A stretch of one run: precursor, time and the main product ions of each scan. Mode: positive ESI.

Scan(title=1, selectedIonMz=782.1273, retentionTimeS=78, masses=np.array([622.0252, 162.1126, 161.1069, 145.0830, 144.0806]), heights=np.array([20, 6, 21, 8, 100]))

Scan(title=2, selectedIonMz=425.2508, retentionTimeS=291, masses=np.array([425.2512, 293.2137, 149.0138, 114.0691]), heights=np.array([100, 9, 6, 6]))

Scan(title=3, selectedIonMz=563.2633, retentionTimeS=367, masses=np.array([545.3485, 544.3326, 543.3251, 542.3217, 501.2581, 447.2396, 184.0735, 125.0009, 104.1078]), heights=np.array([7, 14, 6, 10, 7, 7, 100, 6, 13]))

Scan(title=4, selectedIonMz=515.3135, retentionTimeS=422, masses=np.array([478.3291, 460.2513, 459.2486, 313.2736, 184.0742, 146.9816, 104.1076, 86.0978]), heights=np.array([5, 15, 100, 22, 4, 18, 30, 4]))

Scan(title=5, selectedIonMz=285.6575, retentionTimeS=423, masses=np.array([216.9802, 198.9670, 190.9626, 184.0740, 180.9621, 172.9537, 154.9443, 149.0166, 136.9315, 131.0020, 125.0000, 112.9909, 104.1070, 86.0954]), heights=np.array([20, 28, 30, 100, 13, 30, 26, 17, 29, 32, 25, 17, 38, 15]))

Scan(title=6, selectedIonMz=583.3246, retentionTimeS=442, masses=np.array([581.4385, 580.4302, 342.3112, 341.3035, 339.2922, 317.2087, 185.0763, 184.0737, 156.0118, 155.0111, 123.1184, 98.9844]), heights=np.array([55, 5, 8, 29, 4, 6, 6, 81, 7, 100, 4, 13]))

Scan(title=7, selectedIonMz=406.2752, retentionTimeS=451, masses=np.array([406.2763, 392.2517, 391.2487, 343.2802, 342.2753, 225.0445, 223.0647, 192.1355, 184.0726, 148.0463]), heights=np.array([100, 5, 10, 14, 38, 13, 5, 10, 12, 6]))

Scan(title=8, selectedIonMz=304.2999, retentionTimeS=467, masses=np.array([304.2993, 80.0507]), heights=np.array([100, 14]))

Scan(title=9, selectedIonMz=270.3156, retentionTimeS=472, masses=np.array([270.3152, 85.1018]), heights=np.array([100, 12]))

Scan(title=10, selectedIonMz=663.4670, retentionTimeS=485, masses=np.array([663.4658, 622.0345, 375.2937, 364.2852, 184.0732]), heights=np.array([100, 1, 1, 2, 23]))

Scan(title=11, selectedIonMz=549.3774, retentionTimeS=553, masses=np.array([549.3764, 547.4637, 547.4028, 547.3614, 411.3917]), heights=np.array([100, 12, 7, 11, 6]))

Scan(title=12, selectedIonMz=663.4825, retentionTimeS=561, masses=np.array([663.4836, 661.4658, 661.4092, 660.5884, 660.4741, 622.0311, 353.2307, 313.2735, 184.0723]), heights=np.array([100, 18, 3, 3, 3, 4, 3, 5, 32]))

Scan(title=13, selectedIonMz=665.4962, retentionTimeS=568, masses=np.array([665.4973, 663.4711, 662.4542, 622.0355, 597.4333, 353.2284, 313.2728, 184.0751]), heights=np.array([100, 10, 2, 5, 2, 4, 3, 5]))

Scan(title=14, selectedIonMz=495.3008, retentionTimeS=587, masses=np.array([495.3006, 184.0718]), heights=np.array([100, 1]))

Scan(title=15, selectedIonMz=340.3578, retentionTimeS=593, masses=np.array([340.3568, 338.3422, 285.2991, 284.2960, 265.2719, 264.2691, 184.0743, 125.0002, 102.0923]), heights=np.array([100, 5, 11, 71, 4, 17, 24, 8, 5]))

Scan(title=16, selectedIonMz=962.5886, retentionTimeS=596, masses=np.array([962.5903, 903.7417, 799.5312, 736.5386, 684.3537, 683.3638, 682.3436, 681.3472, 337.2706, 335.2579, 305.9821]), heights=np.array([100, 1, 3, 1, 2, 7, 3, 8, 1, 1, 1]))

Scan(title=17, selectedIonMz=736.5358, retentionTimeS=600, masses=np.array([736.5345, 734.5673, 733.5632, 619.4535, 599.4899, 592.5011, 575.5052, 574.4771, 556.4739, 482.3077, 337.2811, 320.2547, 304.2621, 184.0754]), heights=np.array([100, 1, 1, 1, 1, 1, 1, 1, 1, 1, 1, 1, 1, 4]))

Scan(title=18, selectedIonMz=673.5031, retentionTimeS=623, masses=np.array([673.5022, 671.4824, 577.5215, 574.4927, 573.4897, 543.3670, 335.2214, 261.2241, 185.0768, 184.0735]), heights=np.array([76, 9, 9, 5, 15, 13, 9, 7, 5, 100]))

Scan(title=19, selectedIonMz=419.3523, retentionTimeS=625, masses=np.array([419.3535, 193.0897, 179.0704, 175.0750, 165.0900, 154.0591, 153.0548, 152.0789, 151.0779, 137.0577, 125.0616]), heights=np.array([7, 7, 9, 5, 5, 12, 100, 5, 9, 11, 5]))

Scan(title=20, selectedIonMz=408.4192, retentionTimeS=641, masses=np.array([408.4194, 198.1872]), heights=np.array([100, 17]))

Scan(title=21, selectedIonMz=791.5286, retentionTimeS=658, masses=np.array([791.5308, 789.5897, 789.5295, 788.5942, 616.5087, 601.5211, 535.2908, 511.2863, 337.2730, 185.0769, 184.0722]), heights=np.array([100, 5, 5, 6, 4, 4, 13, 8, 5, 4, 35]))

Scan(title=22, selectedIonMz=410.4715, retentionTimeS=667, masses=np.array([410.4716, 408.4239, 242.2790, 186.2234, 186.1856, 172.1691, 158.1526]), heights=np.array([100, 3, 1, 2, 2, 1, 2]))

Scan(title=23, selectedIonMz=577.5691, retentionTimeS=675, masses=np.array([577.5679, 575.4246, 367.3704, 342.3575, 341.3512, 340.3405, 339.3384, 325.3278, 324.3277, 323.3169, 322.3121, 313.3217, 296.2950, 86.0974]), heights=np.array([38, 4, 10, 17, 100, 24, 93, 8, 28, 11, 23, 15, 4, 19]))

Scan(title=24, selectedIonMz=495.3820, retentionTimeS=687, masses=np.array([495.3825, 493.2330]), heights=np.array([100, 3]))

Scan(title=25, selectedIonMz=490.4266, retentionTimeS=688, masses=np.array([431.3818, 208.1050, 207.1017, 166.1001, 165.0936, 149.0956]), heights=np.array([7, 11, 100, 5, 30, 5]))

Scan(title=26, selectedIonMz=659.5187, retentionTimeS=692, masses=np.array([659.5259, 657.5097, 377.2597, 339.2888, 321.2314]), heights=np.array([100, 8, 6, 5, 5]))

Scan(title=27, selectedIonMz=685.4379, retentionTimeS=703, masses=np.array([685.4366, 683.4999]), heights=np.array([100, 1]))

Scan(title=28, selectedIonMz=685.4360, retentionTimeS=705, masses=np.array([685.4366]), heights=np.array([100]))

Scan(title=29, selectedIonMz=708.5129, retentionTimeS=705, masses=np.array([665.4625, 664.4595, 663.4548, 639.4962, 609.4011, 608.3951, 607.3917, 553.3391, 552.3337, 551.3295, 497.2748, 496.2707, 495.2664, 439.2038]), heights=np.array([10, 47, 94, 4, 10, 46, 99, 7, 33, 100, 5, 23, 70, 13]))

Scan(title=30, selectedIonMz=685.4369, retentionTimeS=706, masses=np.array([685.4368]), heights=np.array([100]))

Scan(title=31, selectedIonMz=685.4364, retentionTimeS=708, masses=np.array([685.4363]), heights=np.array([100]))

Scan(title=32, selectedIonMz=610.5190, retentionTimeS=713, masses=np.array([610.5163, 335.2256]), heights=np.array([100, 6]))

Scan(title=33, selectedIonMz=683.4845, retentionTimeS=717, masses=np.array([617.4966, 616.4968, 615.4962]), heights=np.array([10, 46, 100]))

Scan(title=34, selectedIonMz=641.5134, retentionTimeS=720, masses=np.array([641.5106, 639.5823]), heights=np.array([100, 28]))

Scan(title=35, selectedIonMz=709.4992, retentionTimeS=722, masses=np.array([706.4740, 706.1355, 705.8038, 643.5189, 642.5145, 641.5125, 495.2679]), heights=np.array([8, 12, 9, 7, 46, 100, 6]))

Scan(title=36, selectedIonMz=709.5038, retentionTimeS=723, masses=np.array([706.8188, 706.4781, 706.1382, 705.8006, 690.8012, 663.4526, 643.5156, 642.5171, 641.5125, 607.3809, 552.3370, 551.3303, 495.2693, 90.9745]), heights=np.array([10, 19, 37, 22, 6, 6, 11, 46, 100, 6, 6, 10, 8, 5]))

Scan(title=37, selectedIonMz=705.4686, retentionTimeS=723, masses=np.array([705.4661, 663.4595, 642.5143, 641.5153, 608.3984, 607.3932, 551.3352, 510.3292, 495.2689, 452.2906, 423.2730]), heights=np.array([47, 8, 24, 100, 6, 9, 7, 7, 6, 5, 6]))

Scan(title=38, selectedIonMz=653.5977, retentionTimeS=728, masses=np.array([653.5959, 588.5413]), heights=np.array([100, 4]))

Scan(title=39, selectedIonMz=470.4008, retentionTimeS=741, masses=np.array([470.4011, 205.1078, 204.1020, 123.0421]), heights=np.array([100, 9, 18, 3]))

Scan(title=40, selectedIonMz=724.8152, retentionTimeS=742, masses=np.array([724.8098, 721.4821, 709.4853, 687.4415, 686.4310, 685.4370, 625.5203, 603.5505, 510.3324, 417.2466]), heights=np.array([100, 8, 13, 10, 21, 54, 10, 10, 10, 11]))

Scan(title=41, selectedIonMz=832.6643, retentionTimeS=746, masses=np.array([832.6654, 829.6078, 763.5923]), heights=np.array([100, 3, 2]))

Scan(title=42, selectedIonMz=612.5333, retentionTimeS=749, masses=np.array([612.5338, 609.4193]), heights=np.array([100, 5]))

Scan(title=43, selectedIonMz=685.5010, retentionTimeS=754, masses=np.array([682.5728, 619.5216, 618.5165, 617.5130]), heights=np.array([5, 7, 43, 100]))

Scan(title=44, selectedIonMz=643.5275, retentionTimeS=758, masses=np.array([643.5274, 640.9249]), heights=np.array([100, 5]))

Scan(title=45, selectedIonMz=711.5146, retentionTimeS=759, masses=np.array([645.5353, 644.5303, 643.5267]), heights=np.array([16, 48, 100]))

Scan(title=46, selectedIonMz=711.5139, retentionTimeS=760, masses=np.array([645.5339, 644.5310, 643.5265, 90.9765]), heights=np.array([11, 50, 100, 6]))

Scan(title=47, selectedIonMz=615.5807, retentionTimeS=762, masses=np.array([615.5788, 613.4938, 612.5024, 355.3701, 353.3522, 338.3423, 336.3280]), heights=np.array([100, 3, 4, 6, 5, 4, 3]))

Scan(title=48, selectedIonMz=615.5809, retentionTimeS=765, masses=np.array([615.5818, 355.3691, 353.3511, 339.2950, 338.3451, 336.3272, 313.2702]), heights=np.array([100, 16, 29, 5, 20, 13, 6]))

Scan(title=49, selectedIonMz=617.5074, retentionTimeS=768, masses=np.array([617.5134, 615.5792, 540.0062, 477.9908, 355.3698, 353.3536, 338.3423, 337.3305, 336.3386]), heights=np.array([71, 100, 25, 20, 53, 71, 32, 20, 16]))

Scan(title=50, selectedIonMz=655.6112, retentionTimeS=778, masses=np.array([655.6111, 654.4274]), heights=np.array([100, 2]))

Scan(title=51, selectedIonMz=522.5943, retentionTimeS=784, masses=np.array([522.5969, 481.5143, 480.5158, 382.3383]), heights=np.array([100, 5, 12, 3]))

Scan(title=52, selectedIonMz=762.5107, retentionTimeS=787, masses=np.array([762.5054, 720.4679, 719.4628, 624.5057, 623.5007, 622.4822, 621.4836, 600.5066, 599.5012, 457.2325, 439.2216, 184.0725, 164.0087, 120.9660]), heights=np.array([100, 19, 58, 20, 49, 35, 78, 26, 49, 9, 9, 18, 91, 36]))

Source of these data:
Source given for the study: food metagenome
MS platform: maXis
Material: food
Method: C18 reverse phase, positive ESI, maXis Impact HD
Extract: ethanol-water
Data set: GFOP - Food - Plate1-26;28
